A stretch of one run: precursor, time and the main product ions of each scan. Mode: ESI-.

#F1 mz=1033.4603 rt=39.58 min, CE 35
388.310(16)
517.291(3)
626.395(17)
643.349(3)
645.347(100)
663.441(4)
756.506(4)
773.353(16)
774.444(18)
791.542(20)
858.479(10)
870.774(4)
871.460(30)
888.458(11)
902.625(8)
905.482(9)
997.286(4)
998.463(6)
1014.556(7)
1015.530(66)
1016.538(96)

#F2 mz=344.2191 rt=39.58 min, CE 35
129.968(4)
300.255(61)
301.242(100)

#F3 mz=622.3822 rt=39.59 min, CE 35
242.081(10)
323.279(7)
336.258(8)
395.306(7)
454.367(8)
455.432(10)
488.410(10)
491.416(10)
494.505(15)
502.277(7)
533.679(12)
561.281(13)
563.375(10)
578.496(9)
579.375(53)
593.326(47)
604.344(9)
605.331(100)
606.310(17)
607.087(15)
613.963(26)
614.937(11)

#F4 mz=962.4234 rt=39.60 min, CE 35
388.270(13)
517.356(4)
534.400(4)
555.448(14)
627.406(4)
645.442(84)
663.408(5)
756.525(4)
773.374(11)
774.415(18)
787.418(8)
791.407(28)
831.437(7)
871.401(16)
888.439(5)
926.591(3)
927.536(7)
943.714(17)
944.524(59)
945.552(100)

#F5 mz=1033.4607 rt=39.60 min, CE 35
388.254(15)
626.344(17)
627.277(4)
643.369(3)
644.764(6)
645.377(80)
663.400(7)
756.587(5)
773.363(12)
774.373(19)
791.452(30)
858.414(9)
870.682(4)
871.359(32)
888.481(14)
902.460(7)
905.469(10)
997.619(4)
998.490(5)
1014.505(7)
1015.468(73)
1016.436(100)

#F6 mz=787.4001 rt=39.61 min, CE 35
743.344(3)
768.748(8)
769.415(100)

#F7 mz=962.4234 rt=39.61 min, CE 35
388.284(13)
517.291(3)
555.381(12)
645.420(76)
646.459(30)
663.423(6)
756.476(4)
773.414(12)
774.421(18)
775.466(7)
787.449(5)
791.407(21)
792.406(9)
831.345(5)
871.471(9)
872.393(6)
888.406(4)
927.447(8)
928.483(6)
944.579(57)
945.448(100)
946.427(49)

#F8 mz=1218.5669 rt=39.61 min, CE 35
619.334(5)
620.442(5)
748.348(4)
765.417(3)
766.467(4)
907.468(4)
942.463(4)
1139.498(7)
1140.469(6)
1157.469(48)
1158.477(16)
1175.458(39)
1176.477(8)
1183.470(8)
1184.435(9)
1201.483(100)
1202.486(46)
1203.532(6)

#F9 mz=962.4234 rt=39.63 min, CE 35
388.290(10)
517.359(4)
555.328(12)
645.358(64)
646.384(20)
663.406(4)
773.466(10)
774.407(16)
775.459(5)
787.467(3)
791.466(22)
792.512(6)
831.408(5)
871.441(10)
872.471(4)
888.441(4)
927.400(6)
928.462(4)
944.417(42)
945.432(100)
946.510(33)

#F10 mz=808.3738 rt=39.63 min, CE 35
679.589(4)
789.464(8)
790.498(100)

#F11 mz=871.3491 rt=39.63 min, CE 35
853.434(100)

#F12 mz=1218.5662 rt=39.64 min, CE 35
619.411(5)
620.428(3)
766.511(3)
907.385(4)
942.505(4)
1139.496(5)
1140.482(4)
1157.490(38)
1158.536(14)
1175.485(32)
1176.619(8)
1183.453(9)
1184.413(8)
1201.465(100)
1202.474(48)
1203.466(5)

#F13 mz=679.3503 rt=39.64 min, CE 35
300.314(13)
334.180(10)
344.209(32)
417.229(5)
634.379(5)
635.470(14)
643.236(4)
648.451(3)
649.451(5)
656.932(4)
660.575(34)
661.359(100)
669.602(4)
670.360(4)

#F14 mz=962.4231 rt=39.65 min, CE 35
388.286(11)
517.385(3)
555.315(13)
645.428(71)
646.471(21)
663.443(4)
756.370(3)
773.528(11)
774.433(13)
775.431(5)
787.388(4)
791.441(19)
792.496(6)
831.333(6)
871.399(10)
872.518(5)
888.465(4)
927.440(8)
928.436(5)
944.422(42)
945.456(100)
946.430(37)

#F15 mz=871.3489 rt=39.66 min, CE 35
853.332(100)

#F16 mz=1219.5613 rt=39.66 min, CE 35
619.403(4)
620.418(3)
907.455(3)
1139.458(5)
1140.439(4)
1157.488(30)
1158.481(9)
1175.519(25)
1176.556(4)
1183.450(8)
1184.486(7)
1201.455(100)
1202.518(29)

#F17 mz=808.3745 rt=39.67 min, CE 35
678.811(3)
790.355(100)

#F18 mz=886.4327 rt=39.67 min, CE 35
265.106(7)
359.264(14)
387.323(4)
388.345(17)
507.320(5)
525.358(4)
538.275(4)
543.322(3)
558.365(16)
584.411(7)
602.325(48)
620.529(5)
636.333(6)
654.372(58)
731.420(12)
824.465(11)
842.418(33)
850.408(9)
855.308(4)
856.481(4)
867.526(20)
868.435(100)

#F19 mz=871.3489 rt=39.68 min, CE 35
853.332(100)

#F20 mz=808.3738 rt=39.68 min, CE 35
790.336(100)

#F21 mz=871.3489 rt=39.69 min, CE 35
853.355(100)
854.332(35)

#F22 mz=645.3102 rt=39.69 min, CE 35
496.222(7)
497.294(6)
514.307(16)
515.307(13)
609.381(20)
610.380(37)
627.355(73)
628.458(100)

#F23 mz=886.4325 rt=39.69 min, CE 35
265.096(6)
359.252(11)
387.278(3)
388.245(20)
507.251(3)
525.363(3)
543.342(3)
558.421(17)
584.338(6)
602.345(37)
620.422(5)
636.319(5)
654.452(61)
731.377(12)
824.583(8)
842.373(30)
850.477(8)
867.350(12)
868.404(100)

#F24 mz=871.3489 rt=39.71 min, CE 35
853.380(100)
854.368(35)

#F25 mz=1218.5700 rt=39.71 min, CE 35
536.407(10)
619.450(28)
634.357(8)
636.432(3)
747.366(16)
765.478(12)
809.444(9)
862.355(5)
879.496(6)
897.559(4)
941.525(5)
1138.448(7)
1139.537(18)
1156.486(100)
1157.576(25)
1173.828(8)
1174.615(95)
1182.604(7)
1183.634(8)
1199.690(24)
1200.618(68)
1201.509(49)

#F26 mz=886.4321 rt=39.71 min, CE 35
265.094(6)
359.346(15)
387.326(7)
388.321(25)
525.311(3)
558.347(20)
577.233(3)
584.395(9)
602.326(38)
620.538(5)
636.430(7)
654.375(73)
731.392(13)
739.459(6)
757.415(3)
824.569(15)
841.811(8)
842.468(23)
850.385(9)
856.393(3)
867.420(13)
868.412(100)

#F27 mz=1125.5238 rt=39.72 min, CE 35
878.610(4)
976.551(18)
994.433(24)
1089.478(39)
1106.918(22)
1107.533(100)

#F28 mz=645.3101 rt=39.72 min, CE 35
496.249(6)
497.340(7)
514.288(15)
515.340(11)
602.382(3)
609.369(20)
610.405(34)
627.354(86)
628.354(100)

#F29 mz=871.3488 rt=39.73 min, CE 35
853.368(100)
854.328(29)

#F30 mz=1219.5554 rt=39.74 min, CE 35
536.360(4)
619.381(10)
634.409(4)
747.343(6)
765.361(6)
809.419(4)
879.576(3)
1139.562(9)
1156.466(35)
1157.450(28)
1174.552(37)
1175.563(13)
1183.404(15)
1184.417(7)
1200.608(29)
1201.514(100)
1202.484(13)

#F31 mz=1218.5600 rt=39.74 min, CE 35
605.389(10)
617.069(6)
619.390(24)
636.518(6)
637.343(4)
747.466(11)
765.386(14)
784.638(4)
809.270(10)
827.376(7)
879.424(5)
941.296(5)
1138.699(15)
1139.611(8)
1156.488(100)
1157.575(16)
1174.560(78)
1182.539(9)
1183.651(8)
1199.520(40)
1200.519(61)
1201.385(63)

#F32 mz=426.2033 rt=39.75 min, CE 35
163.040(9)
180.004(100)
213.119(6)
245.107(30)
266.176(69)
309.174(7)
310.272(5)
320.263(6)
382.295(9)

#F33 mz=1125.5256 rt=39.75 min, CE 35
976.420(12)
994.472(22)
1089.494(28)
1107.378(100)

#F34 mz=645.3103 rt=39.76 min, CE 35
294.300(4)
398.311(3)
496.304(9)
514.354(17)
609.337(40)
626.590(27)
627.367(100)

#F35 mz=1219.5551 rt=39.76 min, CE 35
619.314(6)
747.358(4)
765.451(5)
809.442(4)
907.420(5)
1139.482(7)
1156.528(23)
1157.500(24)
1174.495(22)
1175.575(10)
1183.479(12)
1184.544(4)
1200.677(25)
1201.480(100)
1202.541(9)

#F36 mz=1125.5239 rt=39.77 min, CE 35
976.355(15)
994.533(13)
1089.518(31)
1107.391(100)
1108.331(3)

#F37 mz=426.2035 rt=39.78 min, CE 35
163.055(11)
180.086(100)
213.135(9)
245.209(38)
266.203(78)
309.230(6)
310.193(6)
320.259(7)
382.371(14)

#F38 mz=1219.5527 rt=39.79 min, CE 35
619.375(5)
747.361(4)
765.420(4)
809.516(4)
907.475(3)
1139.503(11)
1156.542(15)
1157.511(20)
1174.464(17)
1175.495(7)
1183.452(13)
1184.445(5)
1200.643(20)
1201.532(100)
1202.532(6)

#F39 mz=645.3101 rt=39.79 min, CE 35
294.267(3)
398.320(3)
496.278(8)
514.365(15)
609.343(36)
626.579(31)
627.357(100)

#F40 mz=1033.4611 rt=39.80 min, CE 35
388.309(8)
626.324(6)
627.285(10)
628.373(4)
645.325(43)
646.469(45)
757.449(5)
773.285(4)
774.381(14)
775.493(10)
791.389(8)
792.418(18)
859.522(6)
871.377(12)
872.404(18)
888.458(5)
889.431(8)
903.419(5)
906.440(8)
1015.713(20)
1016.462(100)
1017.408(83)

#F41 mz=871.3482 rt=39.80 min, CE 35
854.357(92)
855.369(100)

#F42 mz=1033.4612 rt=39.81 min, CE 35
388.324(9)
389.195(4)
626.332(3)
627.411(4)
645.420(27)
646.441(26)
773.533(3)
774.426(13)
775.535(6)
791.450(4)
792.535(10)
859.475(5)
871.353(6)
872.432(15)
889.568(7)
906.554(4)
998.428(6)
999.464(4)
1016.411(100)
1017.405(51)

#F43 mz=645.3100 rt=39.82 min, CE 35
398.226(4)
496.277(8)
514.318(16)
600.561(4)
601.418(3)
609.394(40)
626.536(41)
627.346(100)

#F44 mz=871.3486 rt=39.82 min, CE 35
854.370(100)
855.380(88)

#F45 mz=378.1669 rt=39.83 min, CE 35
348.210(100)
360.304(3)

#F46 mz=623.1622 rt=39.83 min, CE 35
275.329(3)
335.250(6)
353.743(3)
354.770(3)
365.357(4)
409.330(10)
445.307(4)
475.213(3)
507.245(10)
508.382(17)
521.202(5)
530.720(4)
537.561(9)
562.548(3)
578.395(100)
579.430(24)
588.237(3)
592.441(35)
604.514(40)
605.423(12)
606.531(4)
613.520(8)

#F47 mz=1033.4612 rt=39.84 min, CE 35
388.305(4)
626.374(5)
627.321(4)
645.354(26)
646.418(20)
773.611(5)
774.445(5)
775.446(5)
791.478(7)
792.423(7)
859.463(3)
871.397(10)
872.431(10)
888.628(5)
889.562(4)
998.410(4)
1015.546(15)
1016.473(100)
1017.387(36)

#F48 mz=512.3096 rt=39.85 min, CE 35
468.359(100)
494.382(4)

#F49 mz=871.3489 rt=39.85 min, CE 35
854.359(92)
855.400(100)

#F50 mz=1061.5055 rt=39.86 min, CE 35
567.379(4)
641.390(11)
752.484(46)
1043.464(100)
1044.486(6)

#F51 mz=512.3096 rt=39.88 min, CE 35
468.346(100)
494.361(5)

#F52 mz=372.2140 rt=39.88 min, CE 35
223.106(8)
241.109(14)
354.264(100)

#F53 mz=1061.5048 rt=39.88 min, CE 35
567.363(5)
641.444(9)
695.499(5)
752.404(52)
999.537(5)
1043.494(100)
1044.536(8)

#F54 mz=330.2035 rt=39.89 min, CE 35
130.041(24)
140.049(5)
181.090(4)
199.079(26)
256.277(6)
300.227(100)
312.300(12)

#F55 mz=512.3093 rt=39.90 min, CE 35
468.319(100)
494.321(5)

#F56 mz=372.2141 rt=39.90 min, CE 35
223.119(10)
241.150(14)
354.248(100)

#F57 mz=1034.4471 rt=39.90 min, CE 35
872.562(3)
1017.378(100)
1018.458(5)

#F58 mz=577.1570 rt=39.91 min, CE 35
253.136(100)
301.054(3)
363.303(4)
367.435(3)
392.320(4)
446.112(8)
447.288(6)
448.122(3)
449.214(5)
460.246(9)
472.023(4)
473.516(5)
475.016(4)
488.560(5)
514.405(4)
532.445(13)
533.275(6)
542.484(3)
546.582(21)
558.530(24)
559.381(76)

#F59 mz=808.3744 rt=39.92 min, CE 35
790.375(100)
791.388(40)

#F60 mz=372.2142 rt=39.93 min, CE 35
223.080(10)
241.218(14)
354.277(100)

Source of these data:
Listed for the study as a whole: food metagenome, blank sample
MS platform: LTQ-FT (Thermo Fisher Scientific)
Sample: organism: food metagenome; food: Natto
Data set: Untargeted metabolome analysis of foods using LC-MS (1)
